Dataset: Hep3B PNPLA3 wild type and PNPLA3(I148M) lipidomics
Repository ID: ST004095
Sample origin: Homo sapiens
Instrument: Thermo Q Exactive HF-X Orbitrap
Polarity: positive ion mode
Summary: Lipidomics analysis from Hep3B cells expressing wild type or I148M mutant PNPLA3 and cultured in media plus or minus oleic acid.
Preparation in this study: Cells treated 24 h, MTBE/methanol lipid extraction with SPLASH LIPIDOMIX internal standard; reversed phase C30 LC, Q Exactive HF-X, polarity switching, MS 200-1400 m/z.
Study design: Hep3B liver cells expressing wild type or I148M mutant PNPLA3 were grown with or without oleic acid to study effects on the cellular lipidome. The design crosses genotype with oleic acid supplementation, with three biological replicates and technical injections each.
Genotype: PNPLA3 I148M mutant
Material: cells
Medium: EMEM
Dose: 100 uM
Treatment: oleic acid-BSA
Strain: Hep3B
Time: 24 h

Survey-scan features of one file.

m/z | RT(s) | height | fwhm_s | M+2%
603.535 | 1346 | 1.9e6 | 5 | -
1363.295 | 1346 | 1.7e6 | 6 | 70
570.457 | 1346 | 1.5e6 | 230 | -
482.405 | 1346 | 1.2e6 | 193 | -
1960.826 | 1346 | 7.9e5 | 4 | -
1338.284 | 1346 | 6.9e5 | 5 | -
689.644 | 1347 | 3.7e6 | 6 | 14
1044.952 | 1347 | 2.9e6 | 5 | -
1009.856 | 1347 | 2.7e6 | 5 | 30
1092.989 | 1347 | 1.0e6 | 5 | -
1615.526 | 1347 | 8.5e5 | 6 | 58
1933.803 | 1347 | 8.0e5 | 4 | -
998.079 | 1347 | 7.5e5 | 9 | -
979.898 | 1347 | 7.1e5 | 8 | -
954.236 | 1347 | 6.4e5 | 6 | -
1018.936 | 1348 | 3.6e6 | 5 | 31
577.519 | 1348 | 1.7e6 | 6 | -
932.901 | 1348 | 8.8e5 | 5 | -
1908.792 | 1348 | 7.8e5 | 4 | -
944.901 | 1348 | 7.3e5 | 11 | -
1028.961 | 1349 | 2.8e6 | 7 | 39
663.629 | 1350 | 2.0e6 | 7 | -
906.885 | 1350 | 1.2e6 | 5 | 18
710.681 | 1350 | 9.7e5 | 5 | -
546.285 | 1350 | 7.3e5 | 183 | -
1404.331 | 1350 | 6.8e5 | 4 | -
1377.312 | 1350 | 6.6e5 | 4 | 68
941.851 | 1351 | 3.7e6 | 5 | 23
992.921 | 1351 | 1.8e6 | 4 | 27
957.825 | 1351 | 1.1e6 | 5 | -
211.133 | 1351 | 8.2e5 | 165 | -
551.503 | 1351 | 6.5e5 | 5 | -
826.743 | 1352 | 4.8e6 | 4 | 18
972.931 | 1353 | 5.6e5 | 7 | -
1172.959 | 1354 | 6.3e5 | 5 | 34
1067.978 | 1355 | 8.1e5 | 5 | -
996.931 | 1356 | 5.0e5 | 7 | -
1283.069 | 1357 | 9.7e5 | 5 | 46
998.891 | 1358 | 1.2e6 | 5 | 61
1007.900 | 1359 | 9.1e5 | 6 | 19
